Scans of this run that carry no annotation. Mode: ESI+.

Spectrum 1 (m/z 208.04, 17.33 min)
strong (>30%): 127.0847 147.1276 161.0055 165.0906 166.0485 166.9597
medium (5-30%): 121.0817 133.1028 139.0825 143.0871 145.0746 149.1797 151.1210 163.0136 171.1906 174.2135 175.0103 179.1496

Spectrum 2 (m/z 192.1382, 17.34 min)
strong (>30%): 119.0676
medium (5-30%): 120.0360 150.0018
weak (<5%): 145.0522

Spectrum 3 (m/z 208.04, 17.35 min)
strong (>30%): 127.1415 147.1774 161.0135 165.1108 166.0743 166.9926
medium (5-30%): 149.1048 151.1414 152.0438 171.1832 174.1596 179.0797 181.1057
weak (<5%): 121.1174 153.1222 161.9203 163.0519 174.9945

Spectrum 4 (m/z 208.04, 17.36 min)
strong (>30%): 127.1560 147.1639 160.9823 165.0589 166.0667 166.9843
medium (5-30%): 105.1111 119.0827 131.1579 133.1196 139.0494 147.9322 149.1122 151.1288 156.1643 171.1609 174.2148 178.9802

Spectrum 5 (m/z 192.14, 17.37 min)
strong (>30%): 119.0734 149.9650
medium (5-30%): 120.0537 145.0629 150.9426 151.9452

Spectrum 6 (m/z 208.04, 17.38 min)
strong (>30%): 127.0536 147.1326 161.0605 165.0535 166.0176 166.9445
medium (5-30%): 119.1024 123.1645 133.0671 145.1528 149.1140 151.0516 161.9213 163.0668 171.0997 179.0595 180.2035 187.8140

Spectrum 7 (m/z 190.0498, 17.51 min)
strong (>30%): 149.0182
medium (5-30%): 145.0788 148.0780 149.9857

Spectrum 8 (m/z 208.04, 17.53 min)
strong (>30%): 127.0896 147.0990 160.9602 165.1665 166.0389 166.9602
medium (5-30%): 105.1299 133.1603 139.1408 143.0687 144.9080 149.1489 151.0779 151.8851 157.8144 163.1541 177.9686 180.0119

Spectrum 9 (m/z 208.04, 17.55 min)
strong (>30%): 127.1532 147.1623 161.0967 165.1411 166.0060 166.9905
medium (5-30%): 139.0606 148.0962 149.0852 150.9883 162.0130 163.1611 168.9120 171.2163 172.1684 178.1769 179.1891 181.1897

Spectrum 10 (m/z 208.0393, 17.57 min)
strong (>30%): 127.1310 147.0251 161.1443 165.1394 166.0923 166.9672
medium (5-30%): 119.1371 121.1088 133.1727 139.1734 142.8929 149.0739 151.0834 152.0402 162.1476 168.0925 171.1743 177.9008

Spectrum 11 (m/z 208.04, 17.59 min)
strong (>30%): 127.1072 147.1404 161.0232 165.0865 166.0486 166.8605
medium (5-30%): 129.1157 133.0986 143.1018 145.1798 149.0195 151.1312 162.0650 171.1147 174.1775 176.0656 178.0802 179.2182

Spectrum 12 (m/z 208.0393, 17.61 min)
strong (>30%): 127.0916 147.0882 161.0355 165.1290 166.0247 166.9299 178.1153
medium (5-30%): 131.0312 133.0557 139.0263 145.1457 146.0760 148.9989 151.1194 171.1610 174.1442 176.9907 178.8582

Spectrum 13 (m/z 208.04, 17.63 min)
strong (>30%): 127.1712 147.0670 161.1058 166.0193 166.9078 177.9195
medium (5-30%): 123.0816 133.1052 139.0548 145.1301 149.1914 151.1700 162.1017 162.9789 164.1021 165.1152 171.0982 179.1849

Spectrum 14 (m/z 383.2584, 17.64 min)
strong (>30%): 227.0264 325.2785 337.0238 339.0310 340.9314 341.7058 346.0953 347.0179 353.1831
medium (5-30%): 228.1851 296.9941 309.1339 311.1009 320.9443 329.1922 338.0294 344.9048 348.2016

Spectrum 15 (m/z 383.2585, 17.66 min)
strong (>30%): 325.1864 341.1429 341.9013 347.2328
medium (5-30%): 219.1112 227.0680 255.1547 269.1168 297.0491 303.0208 305.3001 320.9360 326.0232 335.9539 337.1202 346.2967 348.2800 351.2845

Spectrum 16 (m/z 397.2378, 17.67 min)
strong (>30%): 281.0538 283.2797 297.2145 325.1792 339.1418 340.0101 353.0422 361.1584 362.1560
medium (5-30%): 255.1369 269.1290 279.1331 303.2834 311.0361 329.1135 350.3794 354.8252 357.0124

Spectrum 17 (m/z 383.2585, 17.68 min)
strong (>30%): 325.2416 347.1279
medium (5-30%): 227.0324 269.2400 297.2111 303.1699 311.3222 315.1350 322.9716 323.8965 326.1437 336.2691 337.0745 338.1350 339.0378 340.9926 341.7701 346.1234

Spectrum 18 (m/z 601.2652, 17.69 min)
strong (>30%): 281.1058 446.1496 555.1647 565.2150
medium (5-30%): 253.0840 283.2399 301.1260 303.0934 402.1957 448.1535 537.1228 541.1324
weak (<5%): 406.2364

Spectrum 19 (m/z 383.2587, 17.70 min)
strong (>30%): 325.1713
medium (5-30%): 239.1673 255.1849 302.8141 311.2992 324.0691 326.1319 337.0839 339.0004 340.9173 341.7989 346.1480 347.1981
weak (<5%): 269.1281 297.2582 323.0256 338.1215 340.1553

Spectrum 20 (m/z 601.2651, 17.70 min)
strong (>30%): 281.0968 446.1223 555.2484 565.2021
medium (5-30%): 253.1159 283.0676 303.0215 402.2401 448.1721 537.1114 541.1903
weak (<5%): 237.0538 301.1493

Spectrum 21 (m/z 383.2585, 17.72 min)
strong (>30%): 325.1667
medium (5-30%): 310.9712 326.2482 337.1389 339.0220 341.1616 341.9309 347.2303
weak (<5%): 292.9315 302.0528 309.1641 324.1920 346.1102

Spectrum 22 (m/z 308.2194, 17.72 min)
strong (>30%): 180.0048 261.9993 264.1203 265.9123 266.8603 267.7549
medium (5-30%): 121.0614 182.0598 194.1502 233.0746 245.2136 247.0371 261.0304 262.7851 265.2364 271.2532 273.1255 277.1665

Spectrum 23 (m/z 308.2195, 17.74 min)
strong (>30%): 179.9176 189.1819 249.1339 261.9475 263.0265 264.0132 264.9879 266.8824 267.7849
medium (5-30%): 181.9996 203.1541 205.2274 207.1839 208.2386 251.0517 261.0914 273.1237 278.9670

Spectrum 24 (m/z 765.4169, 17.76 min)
strong (>30%): 705.3860 706.3843
medium (5-30%): 535.2417 536.2250 551.2789 595.2526 596.2286 611.3173 687.3356
weak (<5%): 507.2581 612.1668

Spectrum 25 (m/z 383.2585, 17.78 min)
strong (>30%): 325.0942
medium (5-30%): 321.1013 326.1634 337.2220 341.0862
weak (<5%): 299.9018 324.1130 337.9705 339.1212 342.0142 346.1378 347.0464

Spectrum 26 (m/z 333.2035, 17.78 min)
strong (>30%): 290.9232 291.8948 297.0555
medium (5-30%): 221.1503 229.2086 230.1837 233.1426 257.1790 259.1516 271.1626 273.0407 276.1402 277.0197 279.2731 287.2000 288.1754 292.9329 296.0882

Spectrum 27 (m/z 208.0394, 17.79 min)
strong (>30%): 127.1330 147.1140 161.0089 165.9556 166.8817
medium (5-30%): 106.8787 132.9301 143.1707 145.1019 148.0609 151.1857 163.1213 165.1835 171.1520 174.1555 178.7882 181.1313
weak (<5%): 175.0719

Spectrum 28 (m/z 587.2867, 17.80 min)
strong (>30%): 432.1674
medium (5-30%): 301.0820 557.1194

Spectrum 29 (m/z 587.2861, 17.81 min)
strong (>30%): 432.1471
medium (5-30%): 301.1141 431.3582 557.0251
weak (<5%): 433.2212

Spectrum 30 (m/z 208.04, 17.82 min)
strong (>30%): 147.1052 161.0993 166.0311 166.8817
medium (5-30%): 89.0314 119.1330 133.0672 143.0603 145.1447 149.1768 151.1501 161.9700 162.9398 171.0683 175.1470 179.1342
weak (<5%): 131.0737 156.1399

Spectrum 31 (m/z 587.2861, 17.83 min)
strong (>30%): 432.1396
medium (5-30%): 301.0229 557.0209
weak (<5%): 433.0137

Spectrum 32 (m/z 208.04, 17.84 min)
strong (>30%): 127.1102 147.0941 161.0898 165.9981 166.8109 171.0798
medium (5-30%): 119.1335 123.1665 131.1365 133.1413 139.0900 148.0539 149.0724 151.0951 162.0777 163.1321 165.0209 179.1284

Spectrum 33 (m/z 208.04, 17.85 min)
strong (>30%): 147.0895 161.0246 165.1168 166.0187 166.8182
medium (5-30%): 105.0656 119.0798 145.1197 149.0992 151.1955 156.0634 161.9867 163.1170 171.0967 172.1711 173.0694 179.0902 180.1082

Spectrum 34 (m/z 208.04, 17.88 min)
strong (>30%): 127.1410 147.0720 161.0233 166.0689 166.9829 171.1605
medium (5-30%): 105.0684 123.1582 131.1407 132.9680 139.1236 145.1430 149.1502 151.1003 165.1639 167.9346 175.0337 179.1058

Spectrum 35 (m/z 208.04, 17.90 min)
strong (>30%): 127.1054 147.1870 161.0338 165.1513 165.9716 166.9110
medium (5-30%): 123.0797 145.1866 151.0893 171.0986 175.2143 178.0875 179.1325
weak (<5%): 121.1084 138.0308 153.0710 163.0953 179.9341

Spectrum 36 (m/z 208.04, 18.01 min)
strong (>30%): 127.1321 146.9995 161.0492 166.0033 166.8978
medium (5-30%): 123.0963 139.0679 145.1390 147.9044 149.0903 151.0966 156.1511 162.2031 165.0536 171.1590 178.0908 178.7818 181.1246

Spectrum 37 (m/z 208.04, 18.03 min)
strong (>30%): 127.0823 147.1313 161.0215 165.9510
medium (5-30%): 93.1201 119.1267 133.0387 139.1127 148.1238 151.1528 156.1454 163.0775 165.1447 171.0290 174.1695 177.8434 179.0698 181.0882

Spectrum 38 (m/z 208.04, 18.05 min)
strong (>30%): 127.1523 147.1606 161.0861 166.0001 166.9081
medium (5-30%): 107.0899 131.0484 133.1577 135.1690 139.1583 148.1362 148.9989 151.0318 163.1499 165.0604 172.1788 179.0028
weak (<5%): 179.9785

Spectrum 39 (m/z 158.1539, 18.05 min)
strong (>30%): 102.1108
medium (5-30%): 103.0808 116.0153 117.0044

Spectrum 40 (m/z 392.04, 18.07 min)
strong (>30%): 149.0488
medium (5-30%): 166.9886 278.9532
weak (<5%): 150.1588

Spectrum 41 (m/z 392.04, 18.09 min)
strong (>30%): 149.0366
medium (5-30%): 166.9953 278.8936
weak (<5%): 150.0994 350.7531

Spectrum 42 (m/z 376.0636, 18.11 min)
strong (>30%): 230.8965 255.2328 256.2207 328.9868 335.0086 339.1886
medium (5-30%): 259.1215 293.1049 294.9910 303.1335 313.1171 315.0701 330.3886 331.1007 332.2898 333.7991 334.3382 341.0996

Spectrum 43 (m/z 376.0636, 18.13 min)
strong (>30%): 255.1795 256.2493 328.9286 334.0471 334.8790
medium (5-30%): 230.9494 252.9337 259.0212 269.1491 293.0557 295.0092 313.2477 317.0526 329.8409 331.0399 339.2372 339.9432 341.3049

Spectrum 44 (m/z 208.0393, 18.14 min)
strong (>30%): 127.0937 161.0401 166.0258 166.9080
medium (5-30%): 121.1239 131.0494 133.0437 135.0877 147.1132 148.1287 149.0804 151.1673 152.0854 156.9867 162.1129 163.0712 165.1742
weak (<5%): 150.0338

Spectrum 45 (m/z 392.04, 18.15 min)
strong (>30%): 149.0247
medium (5-30%): 166.9424 278.9039
weak (<5%): 150.0548

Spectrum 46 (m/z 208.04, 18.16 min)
strong (>30%): 127.1298 166.0139 166.9049
medium (5-30%): 131.0418 133.1518 139.1740 147.1790 148.9510 151.0954 156.1586 160.9804 162.1226 163.0183 164.0910 165.0776 174.1897 179.1107
weak (<5%): 153.9598

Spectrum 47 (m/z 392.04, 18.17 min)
strong (>30%): 149.0222
medium (5-30%): 166.9557 278.9519
weak (<5%): 150.0224

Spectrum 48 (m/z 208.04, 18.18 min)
strong (>30%): 127.0922 147.0160 160.9785 166.0639 166.9565
medium (5-30%): 123.1221 131.1410 133.1726 143.1390 148.1302 149.1103 151.1082 157.0647 162.8893 165.0187 171.1667 178.1169 179.0840

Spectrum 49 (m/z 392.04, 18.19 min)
strong (>30%): 148.9960
medium (5-30%): 166.9732 278.8917
weak (<5%): 150.0434

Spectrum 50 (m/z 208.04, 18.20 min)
strong (>30%): 127.1320 161.0300 166.0305 166.8843
medium (5-30%): 131.1592 133.0889 135.0448 139.0455 145.0717 148.1434 151.1112 163.1474 171.0446 178.9870
weak (<5%): 143.0103 157.2064 162.0749 179.8260

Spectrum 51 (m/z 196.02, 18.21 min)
strong (>30%): 153.9983 154.9325
medium (5-30%): 153.1116 167.1046
weak (<5%): 138.0846 139.1819 159.0388

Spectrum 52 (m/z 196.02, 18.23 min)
strong (>30%): 153.9236 154.9720
medium (5-30%): 153.0921
weak (<5%): 89.1019 167.0416

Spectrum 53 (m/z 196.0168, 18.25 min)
strong (>30%): 153.9274 154.9343
medium (5-30%): 166.9855 175.2142
weak (<5%): 138.1326 139.0823 153.0633

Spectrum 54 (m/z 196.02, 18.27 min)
strong (>30%): 153.9273 154.9538
weak (<5%): 133.0458 139.0695

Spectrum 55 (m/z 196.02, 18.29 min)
strong (>30%): 153.9151 154.9767
weak (<5%): 138.1813 139.1408 149.1679 153.1865

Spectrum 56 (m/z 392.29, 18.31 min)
strong (>30%): 149.0383
medium (5-30%): 149.9943 166.9374 278.9545

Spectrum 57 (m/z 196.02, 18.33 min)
strong (>30%): 153.9495 154.9468
medium (5-30%): 167.0446
weak (<5%): 121.1403 152.9316

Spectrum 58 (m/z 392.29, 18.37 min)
strong (>30%): 148.9802
medium (5-30%): 150.0195 166.9894 278.8520 346.1201
weak (<5%): 347.2104

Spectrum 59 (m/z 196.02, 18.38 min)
strong (>30%): 153.9735 154.9260
medium (5-30%): 135.1039 139.0646
weak (<5%): 133.1179 151.1242 152.9181 167.1653

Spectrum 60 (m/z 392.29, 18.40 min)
strong (>30%): 148.9891
medium (5-30%): 150.0488 167.0194 278.8344 346.1997

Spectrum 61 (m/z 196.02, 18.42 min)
strong (>30%): 153.9184 154.9262
medium (5-30%): 139.0257 167.1432
weak (<5%): 133.1473 135.1370 145.1049 149.1006 151.1309 153.1141

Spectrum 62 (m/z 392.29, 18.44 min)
strong (>30%): 149.0243
medium (5-30%): 150.0250 166.9859 278.9298

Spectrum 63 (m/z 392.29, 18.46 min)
strong (>30%): 149.0387
medium (5-30%): 150.0373 166.9912 278.9593

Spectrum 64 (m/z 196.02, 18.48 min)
strong (>30%): 153.9162 154.9563
medium (5-30%): 131.1635 135.1512 139.0877 145.0600 166.1684 166.7931
weak (<5%): 138.0692 140.0188 149.1934

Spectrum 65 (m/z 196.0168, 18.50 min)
strong (>30%): 153.9494 154.9395
medium (5-30%): 135.0846 144.9996 166.0790
weak (<5%): 131.0085

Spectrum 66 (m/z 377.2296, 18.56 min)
strong (>30%): 127.0099 157.0741 249.0736 290.0929 291.1940 331.0680
medium (5-30%): 111.0428 155.9584 157.9939 231.0207 231.9472 250.0567 289.1579 318.7556 335.0597 335.9305 341.1200 347.1347

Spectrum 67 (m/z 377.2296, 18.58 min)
strong (>30%): 127.0499 157.0916 249.0881 290.0758
medium (5-30%): 155.9623 230.8034 232.0227 248.1729 250.1761 289.0641 291.1398 295.0707 319.0849 331.0157 334.7697 336.1258 340.1198 341.1896

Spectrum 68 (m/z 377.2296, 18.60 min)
strong (>30%): 127.0222 157.0650 249.2189 290.0450 291.0577 331.0684
medium (5-30%): 111.0288 155.9335 231.9956 265.1256 289.1923 310.0099 331.9324 335.0346 340.0387 341.1796 342.3051 347.1788

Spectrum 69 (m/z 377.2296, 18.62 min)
strong (>30%): 127.1528 157.0289 249.1808 289.9825 335.7675 341.2995
medium (5-30%): 111.1210 155.9629 230.8348 232.0258 248.2205 289.0093 291.2248 317.2217 331.1557 331.9777 335.0208 337.0630

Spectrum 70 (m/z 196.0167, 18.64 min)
strong (>30%): 153.9603 154.9314
medium (5-30%): 167.0099
weak (<5%): 149.1192 152.9257

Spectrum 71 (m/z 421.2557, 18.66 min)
strong (>30%): 155.0361 171.0257 421.2507
medium (5-30%): 141.0892 142.0588 172.1261 199.9190 293.1159 294.2364 333.1497 334.1226 335.2614 347.2211 375.0971 379.0829 380.0862 384.2199 385.0759

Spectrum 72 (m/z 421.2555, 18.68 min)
strong (>30%): 155.0716 171.0111 293.1598 335.2838
medium (5-30%): 141.1052 142.1120 200.0264 333.2486 334.1010 347.1575 374.0799 374.9393 379.0428 379.9214 381.0907 385.1929
weak (<5%): 349.0237 378.0908

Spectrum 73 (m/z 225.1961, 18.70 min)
strong (>30%): 100.1177
medium (5-30%): 143.1197 182.9274 183.8969
weak (<5%): 83.1111 151.1852 179.1405

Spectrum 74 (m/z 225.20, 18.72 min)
strong (>30%): 100.1330
medium (5-30%): 83.0712 143.1139 182.9637 183.9065
weak (<5%): 109.1052

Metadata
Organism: Thalassiosira pseudonana
MS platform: Thermo Scientific LTQ FT Ultra
Study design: The study characterizes dissolved organic matter produced by the diatom Thalassiosira pseudonana using untargeted metabolomics. It profiles both intracellular (endo) and extracellular (exo) metabolites.
Extract: 90:10 water:acetonitrile
Method: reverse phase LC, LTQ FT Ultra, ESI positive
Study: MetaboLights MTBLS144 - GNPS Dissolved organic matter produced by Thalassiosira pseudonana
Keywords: Thalassiosira pseudonana
